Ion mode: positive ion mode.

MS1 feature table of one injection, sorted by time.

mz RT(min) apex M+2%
786.612 17.42 6.8e1 -
707.471 17.42 6.3e1 -
653.650 17.42 6.1e1 -
717.549 17.42 5.7e1 -
837.554 17.42 5.7e1 -
435.356 17.42 5.5e1 -
514.515 17.42 4.8e1 -
781.623 17.42 4.7e1 -
418.331 17.42 4.0e1 -
692.495 17.42 3.8e1 -
452.396 17.43 1.4e2 -
626.541 17.43 1.3e2 -
395.328 17.43 8.4e1 -
793.533 17.43 7.0e1 -
403.298 17.43 6.0e1 -
909.660 17.43 4.8e1 -
539.512 17.44 1.3e2 -
559.467 17.44 1.2e2 -
658.608 17.44 1.2e2 -
655.546 17.44 1.0e2 -
833.212 17.44 6.6e1 -
764.507 17.44 6.5e1 -
749.509 17.44 5.9e1 -
530.437 17.45 1.4e2 -
465.403 17.45 1.1e2 -
637.624 17.45 9.2e1 -
568.451 17.45 7.2e1 -
788.602 17.45 6.8e1 -
787.621 17.45 5.2e1 -
495.443 17.45 1.4e2 -
493.436 17.45 1.3e2 -
668.597 17.45 1.2e2 -
465.395 17.45 1.2e2 -
733.526 17.45 1.1e2 -
515.417 17.45 1.1e2 -
597.594 17.45 8.5e1 -
583.578 17.45 8.3e1 -
630.463 17.45 6.9e1 -
409.349 17.45 6.8e1 -
639.634 17.45 6.7e1 -
528.532 17.45 5.5e1 -
383.322 17.45 5.0e1 -
674.629 17.46 1.4e2 -
525.497 17.46 1.3e2 -
408.350 17.46 9.9e1 -
702.659 17.46 9.5e1 -
677.642 17.46 8.4e1 -
639.518 17.46 8.4e1 -
421.342 17.46 8.0e1 -
411.353 17.46 6.6e1 -
542.547 17.46 6.1e1 -
382.328 17.46 5.0e1 -
561.480 17.47 1.4e2 -
688.635 17.47 1.3e2 -
543.433 17.47 1.2e2 -
729.569 17.47 1.2e2 -
666.659 17.47 9.3e1 -
425.368 17.47 8.2e1 -
541.541 17.47 6.6e1 -
368.300 17.47 5.7e1 -
406.323 17.47 5.6e1 -
834.213 17.47 5.6e1 -
861.639 17.47 4.6e1 -
658.497 17.48 1.3e2 -
661.604 17.48 1.0e2 -
511.482 17.48 1.0e2 -
678.658 17.48 9.6e1 -
706.687 17.48 9.2e1 -
682.611 17.48 8.9e1 -
460.375 17.48 6.4e1 -
322.286 17.48 4.7e1 -
229.137 17.48 3.7e1 -
359.226 17.48 3.7e1 -
103.957 17.48 3.5e1 -
424.362 17.49 1.4e2 -
603.533 17.49 1.4e2 -
659.491 17.49 8.4e1 -
744.557 17.49 6.0e1 -
595.576 17.50 1.3e2 -
517.423 17.50 1.3e2 -
589.527 17.50 1.2e2 -
419.318 17.50 1.1e2 -
756.636 17.50 9.5e1 -
711.585 17.50 8.5e1 -
533.355 17.50 7.3e1 -
446.330 17.50 6.9e1 -
403.294 17.50 4.3e1 -
513.509 17.50 4.2e1 -
619.574 17.50 1.4e2 -
637.615 17.50 1.3e2 -
487.362 17.50 1.3e2 -
397.338 17.50 1.0e2 -
652.655 17.50 1.0e2 -
724.605 17.50 8.8e1 -
379.297 17.50 8.1e1 -
673.618 17.50 7.0e1 -
411.347 17.50 6.8e1 -
485.370 17.51 1.4e2 -
610.514 17.51 1.2e2 -
490.421 17.51 1.1e2 -
